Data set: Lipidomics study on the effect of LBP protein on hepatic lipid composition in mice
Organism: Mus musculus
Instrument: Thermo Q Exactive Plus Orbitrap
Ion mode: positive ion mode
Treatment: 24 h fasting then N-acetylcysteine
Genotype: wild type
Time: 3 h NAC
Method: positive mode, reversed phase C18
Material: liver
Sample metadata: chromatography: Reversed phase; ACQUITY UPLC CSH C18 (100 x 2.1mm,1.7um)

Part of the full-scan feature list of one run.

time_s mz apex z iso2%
1041 964.8671 8.4e6 1 -
1041 864.7956 1.5e6 - -
1042 1129.0096 1.1e7 1 -
1042 1016.9573 5.7e6 1 27
1042 1102.9948 5.4e6 1 30
1042 1028.9529 4.9e6 1 -
1042 1002.9433 4.2e6 1 55
1042 1042.9725 3.1e6 1 25
1042 937.8166 2.5e6 - -
1042 233.2120 1.6e6 - -
1042 1469.0141 1.5e6 - -
1042 1068.9869 1.5e6 1 -
1042 1100.9518 9.5e5 - -
1043 990.9408 1.1e7 1 24
1043 1155.0248 1.0e7 1 -
1043 976.9260 9.4e6 1 27
1043 950.9063 6.7e6 1 -
1043 1010.9082 5.5e6 - -
1043 1181.0389 4.8e6 1 -
1043 911.8011 4.4e6 1 -
1043 607.5661 4.0e6 1 -
1043 791.6689 3.0e6 1 -
1043 226.7080 2.9e6 - -
1043 226.9590 1.9e6 - -
1043 226.7153 1.8e6 - -
1043 1054.9735 1.7e6 1 76
1043 633.5809 1.4e6 - -
1043 1213.1041 1.2e6 1 -
1043 1159.9797 1.1e6 1 -
1043 226.9659 1.0e6 - -
1043 1207.0494 9.2e5 1 -
1043 1239.1178 9.1e5 1 -
1043 1085.9560 7.9e5 - -
1043 1225.1007 7.6e5 - -
1044 964.9224 8.4e6 1 20
1044 1047.9100 3.5e6 1 28
1044 885.7829 2.9e6 1 -
1044 1058.9970 2.1e6 1 -
1044 351.3039 1.8e6 - -
1044 809.6793 1.6e6 1 -
1044 220.2040 1.5e6 - -
1044 824.8064 1.4e6 - -
1044 963.8328 1.2e6 - -
1044 834.8234 1.2e6 1 -
1044 1363.2345 1.1e6 1 -
1046 966.8834 5.9e6 1 -
1046 808.8088 4.1e6 1 -
1046 1035.9137 1.8e6 - -
1047 940.8671 1.1e7 1 -
1047 881.7562 3.8e6 1 -
1047 791.7842 2.0e6 - -
1047 938.8940 9.0e5 - -
1048 1080.9308 3.0e6 1 -
1048 858.8263 2.7e6 - -
1048 832.8105 2.6e6 1 -
1048 1036.9236 2.5e6 1 -
1049 998.9071 2.5e6 - -
1049 1000.9169 8.1e5 - -
1049 1170.0377 7.8e5 - -
1050 846.7529 1.5e7 1 -
1050 920.8597 1.4e7 1 23
1050 946.8761 1.2e7 1 -
1050 942.8845 1.1e7 1 -
1050 591.5704 1.1e7 1 -
1050 758.5682 1.1e7 1 -
1050 946.7853 1.1e7 1 -
1050 894.7524 1.0e7 1 -
1050 948.7993 9.9e6 1 -
1050 972.8924 7.7e6 1 -
1050 782.5679 7.5e6 1 -
1050 810.5994 7.4e6 1 -
1050 786.5993 6.6e6 1 -
1050 844.7378 6.4e6 1 -
1050 950.8137 6.4e6 - -
1050 944.7702 5.6e6 1 -
1050 806.5681 4.8e6 1 -
1050 760.5817 4.6e6 - -
1050 868.7388 4.5e6 1 -
1050 768.5522 4.3e6 1 -
1050 820.7371 4.3e6 1 -
1050 894.8425 3.8e6 1 -
1050 764.5225 3.7e6 1 -
1050 847.8103 3.4e6 1 16
1050 563.5384 3.1e6 - -
1050 918.7542 3.1e6 1 -
1050 945.8583 3.0e6 - -
1050 888.7982 2.7e6 - -
1050 877.7231 2.4e6 1 -
1050 792.5523 2.3e6 - -
1050 834.6004 2.3e6 - -
1050 869.7921 2.3e6 1 -
1050 903.7397 1.9e6 - -
1050 892.7391 1.9e6 - -
1050 818.7214 1.9e6 1 -
1050 904.7472 1.8e6 - -
1050 842.7215 1.7e6 - -
1050 1467.0040 1.7e6 1 -
1050 970.7826 1.6e6 - -
1050 637.5595 1.5e6 - -
1050 658.5399 1.5e6 - -
